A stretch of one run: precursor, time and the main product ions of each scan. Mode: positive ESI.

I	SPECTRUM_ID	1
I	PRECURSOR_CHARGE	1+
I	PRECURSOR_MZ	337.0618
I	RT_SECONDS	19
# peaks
62.982  3
132.003  14
138.052  6
146.019  5
160.034  2
164.029  2
175.045  7
178.008  5
203.076  13
204.024  25
217.056  5
221.087  5
233.051  5
235.066  2
247.066  6
261.045  3
279.056  15
337.061  100

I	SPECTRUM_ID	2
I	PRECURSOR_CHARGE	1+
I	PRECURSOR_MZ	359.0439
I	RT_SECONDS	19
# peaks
62.982  7
132.003  7
134.019  4
138.052  5
146.019  3
160.034  2
189.061  2
199.990  16
204.024  12
226.006  3
243.032  2
255.032  8
257.048  6
269.048  49
287.059  15
301.038  12
315.053  4
359.043  100

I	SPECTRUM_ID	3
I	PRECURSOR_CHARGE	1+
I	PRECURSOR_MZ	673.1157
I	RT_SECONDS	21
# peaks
199.991  8
203.077  4
204.024  9
279.057  4
315.079  63
337.062  100
359.043  4
381.025  37
673.113  4

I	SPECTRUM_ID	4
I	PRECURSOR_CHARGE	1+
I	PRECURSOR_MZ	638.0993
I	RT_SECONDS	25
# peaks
114.056  3
132.065  35
160.060  100
247.093  4
293.098  63

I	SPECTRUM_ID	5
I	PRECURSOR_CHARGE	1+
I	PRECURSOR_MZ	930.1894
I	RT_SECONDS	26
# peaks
132.065  24
160.060  90
247.092  4
293.097  100

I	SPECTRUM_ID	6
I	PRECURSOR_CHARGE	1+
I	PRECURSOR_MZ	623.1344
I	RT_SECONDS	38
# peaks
84.019  5
107.140  6
111.928  6
225.055  14
243.065  22
261.074  7
269.044  11
287.054  38
305.065  15
331.045  100
539.079  6

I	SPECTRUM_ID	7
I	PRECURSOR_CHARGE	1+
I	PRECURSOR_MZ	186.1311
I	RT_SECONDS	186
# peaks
61.011  38
69.088  5
75.027  20
77.006  7
77.083  7
77.087  6
79.022  55
84.960  9
93.037  45
95.016  17
96.996  9
99.853  5
107.053  15
127.094  6
145.104  25
162.907  7
163.115  100
175.032  11

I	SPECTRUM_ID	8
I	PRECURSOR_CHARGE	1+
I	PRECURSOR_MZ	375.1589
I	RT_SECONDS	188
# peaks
59.901  2
129.926  3
148.051  18
148.087  5
149.054  12
166.817  3
176.082  62
177.085  49
270.092  3
375.159  100

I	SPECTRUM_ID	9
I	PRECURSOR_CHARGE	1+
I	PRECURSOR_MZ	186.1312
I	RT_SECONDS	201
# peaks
61.011  33
62.990  9
75.027  19
77.006  12
77.079  6
79.022  47
81.001  5
84.960  9
93.037  51
95.016  33
107.053  11
111.048  4
127.094  6
145.104  25
162.907  5
163.115  100
175.031  8
181.125  5

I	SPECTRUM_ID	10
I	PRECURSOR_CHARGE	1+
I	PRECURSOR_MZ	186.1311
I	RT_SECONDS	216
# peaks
61.011  36
62.990  5
75.027  23
77.006  11
79.022  47
81.001  4
83.086  4
84.960  4
93.037  48
95.016  24
96.996  4
107.053  13
121.068  5
127.094  5
145.104  23
163.115  100
175.031  4
181.125  5

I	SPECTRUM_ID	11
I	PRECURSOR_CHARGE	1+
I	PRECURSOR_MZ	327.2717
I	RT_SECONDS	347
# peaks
77.006  27
88.107  5
89.060  8
95.016  100
235.895  9
263.891  13
286.928  5
327.271  21

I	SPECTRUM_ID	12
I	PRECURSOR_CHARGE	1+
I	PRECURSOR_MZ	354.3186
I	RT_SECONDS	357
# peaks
61.011  49
62.990  14
71.086  19
75.027  31
77.006  38
79.022  53
93.037  65
95.016  100
107.053  15
117.073  68
131.089  70
135.084  14
149.099  13
308.899  30
313.291  47
331.302  59
331.916  14
354.318  12

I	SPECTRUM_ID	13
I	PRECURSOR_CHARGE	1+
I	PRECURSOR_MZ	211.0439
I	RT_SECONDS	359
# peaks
54.917  5
77.094  7
98.890  6
105.918  5
119.957  100
137.968  33
151.011  12
152.006  66
168.077  7
169.983  9
187.994  17

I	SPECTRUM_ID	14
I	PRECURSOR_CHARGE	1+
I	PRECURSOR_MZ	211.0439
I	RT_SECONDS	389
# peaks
77.091  5
119.957  100
120.965  9
129.989  3
137.968  32
150.067  3
151.012  8
152.007  51
160.984  6
168.076  5
169.080  4
169.984  9
187.995  13

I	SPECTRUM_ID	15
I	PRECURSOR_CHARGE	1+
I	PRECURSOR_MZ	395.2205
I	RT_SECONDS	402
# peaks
116.972  31
116.985  20
131.000  18
145.016  22
158.995  29
170.995  17
173.011  54
174.990  59
177.006  34
185.011  16
187.026  18
189.005  60
199.026  16
203.021  18
209.083  14
313.167  41
331.177  100
349.188  53

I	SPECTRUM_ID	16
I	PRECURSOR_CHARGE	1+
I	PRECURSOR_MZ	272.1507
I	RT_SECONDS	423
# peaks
50.899  5
62.053  5
64.021  5
77.091  6
77.095  7
98.973  5
154.819  6
226.745  6
230.140  46
231.123  16
272.149  100

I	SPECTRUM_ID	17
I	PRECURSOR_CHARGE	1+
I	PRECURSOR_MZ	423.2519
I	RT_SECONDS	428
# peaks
116.972  28
116.984  19
131.000  21
145.016  19
158.995  23
167.037  18
170.995  19
173.011  56
174.990  63
177.006  48
185.011  20
187.026  23
189.005  87
191.021  21
203.021  33
341.198  50
359.208  100
377.219  43

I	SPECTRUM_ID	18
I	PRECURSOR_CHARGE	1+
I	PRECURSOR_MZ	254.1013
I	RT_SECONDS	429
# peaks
77.088  20
177.985  15
194.018  16
195.012  100
254.101  58

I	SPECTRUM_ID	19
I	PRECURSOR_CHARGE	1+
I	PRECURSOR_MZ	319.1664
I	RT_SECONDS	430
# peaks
53.963  4
77.095  6
170.133  5
319.167  100

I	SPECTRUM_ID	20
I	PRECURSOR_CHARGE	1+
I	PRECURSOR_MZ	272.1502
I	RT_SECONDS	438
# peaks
65.884  6
132.063  6
148.086  11
175.791  7
230.141  44
231.123  16
231.942  6
272.150  100

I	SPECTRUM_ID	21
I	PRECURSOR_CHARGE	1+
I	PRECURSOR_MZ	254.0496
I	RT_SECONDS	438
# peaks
66.035  18
71.105  16
152.006  24
195.013  100

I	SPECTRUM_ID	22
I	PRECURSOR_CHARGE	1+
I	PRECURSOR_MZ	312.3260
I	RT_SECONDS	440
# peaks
63.000  6
77.103  10
88.076  8
205.204  6
243.872  7
268.101  7
312.326  100

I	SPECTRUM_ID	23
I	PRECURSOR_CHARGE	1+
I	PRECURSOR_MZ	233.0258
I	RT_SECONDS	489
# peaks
77.093  6
77.097  6
83.061  9
87.977  43
102.995  5
104.009  100
105.004  14
117.018  5
117.922  4
147.014  24
150.067  19
189.936  5

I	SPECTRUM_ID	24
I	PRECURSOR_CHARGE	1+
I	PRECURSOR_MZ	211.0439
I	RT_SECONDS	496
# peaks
77.089  6
151.013  16
152.007  100
168.076  6
170.031  18
194.019  9
206.208  5

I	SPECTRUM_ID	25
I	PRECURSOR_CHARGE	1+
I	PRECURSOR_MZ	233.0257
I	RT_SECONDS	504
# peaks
50.958  4
53.894  4
77.088  6
77.092  12
83.061  9
87.978  51
104.009  100
105.004  15
147.014  27
150.067  22
155.973  4
174.103  5

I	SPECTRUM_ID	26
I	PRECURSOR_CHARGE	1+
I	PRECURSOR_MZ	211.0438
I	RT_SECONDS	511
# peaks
77.094  8
151.012  10
152.006  100
168.077  8
169.081  10
170.030  20

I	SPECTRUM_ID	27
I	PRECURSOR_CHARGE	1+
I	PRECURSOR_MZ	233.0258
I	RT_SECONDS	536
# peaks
77.091  6
87.978  52
104.009  100
105.004  16
147.014  27
148.087  4
150.066  20
175.887  5
213.813  5

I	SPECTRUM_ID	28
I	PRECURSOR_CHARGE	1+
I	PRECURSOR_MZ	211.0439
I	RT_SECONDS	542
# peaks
59.891  6
77.083  10
113.884  7
151.012  12
152.006  100
155.119  6
168.077  7
169.080  8
170.030  33
194.018  9

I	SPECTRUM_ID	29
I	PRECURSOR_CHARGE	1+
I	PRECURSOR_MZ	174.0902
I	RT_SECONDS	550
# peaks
54.912  3
60.942  4
77.080  7
92.037  33
105.088  4
106.053  6
132.055  5
133.063  41
174.090  100

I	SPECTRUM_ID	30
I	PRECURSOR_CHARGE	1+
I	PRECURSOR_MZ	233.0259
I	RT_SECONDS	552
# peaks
55.022  4
77.079  6
87.977  52
104.009  100
105.004  13
109.058  4
147.014  26
150.067  16
192.244  5

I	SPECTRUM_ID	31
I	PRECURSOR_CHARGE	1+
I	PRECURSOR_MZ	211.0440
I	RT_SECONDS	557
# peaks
71.043  5
77.075  10
107.981  6
151.011  15
152.007  100
168.076  7
170.030  26

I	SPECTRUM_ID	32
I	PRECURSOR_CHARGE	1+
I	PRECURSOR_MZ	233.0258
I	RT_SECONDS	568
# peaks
77.072  5
83.061  7
87.978  57
95.984  4
104.009  100
105.004  14
147.014  22
150.066  12
151.070  5

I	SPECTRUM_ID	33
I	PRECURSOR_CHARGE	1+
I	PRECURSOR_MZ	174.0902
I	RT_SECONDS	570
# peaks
61.084  4
77.070  6
92.037  23
95.968  3
96.032  4
132.057  5
133.064  36
147.079  6
174.090  100

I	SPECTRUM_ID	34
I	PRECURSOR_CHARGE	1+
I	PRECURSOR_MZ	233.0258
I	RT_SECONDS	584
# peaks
62.982  8
77.067  6
83.061  8
87.978  50
98.095  4
104.009  100
105.004  14
134.071  5
147.014  28
150.067  10
151.070  5

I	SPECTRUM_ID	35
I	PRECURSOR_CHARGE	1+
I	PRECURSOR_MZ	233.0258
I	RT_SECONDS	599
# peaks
57.048  4
77.055  5
83.061  6
87.977  63
104.009  100
105.004  14
147.014  36
150.066  14
158.894  4

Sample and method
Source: Homo sapiens
Acquired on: Q Exactive
Material: blood plasma
Extract: methanol-water (1:1)
Time: visit T3
Clinical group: rheumatoid arthritis
Treatment: anti-inflammatory diet
Method: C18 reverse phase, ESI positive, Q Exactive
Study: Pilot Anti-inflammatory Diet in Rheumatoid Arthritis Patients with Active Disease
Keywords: rheumatoid arthritis, diet
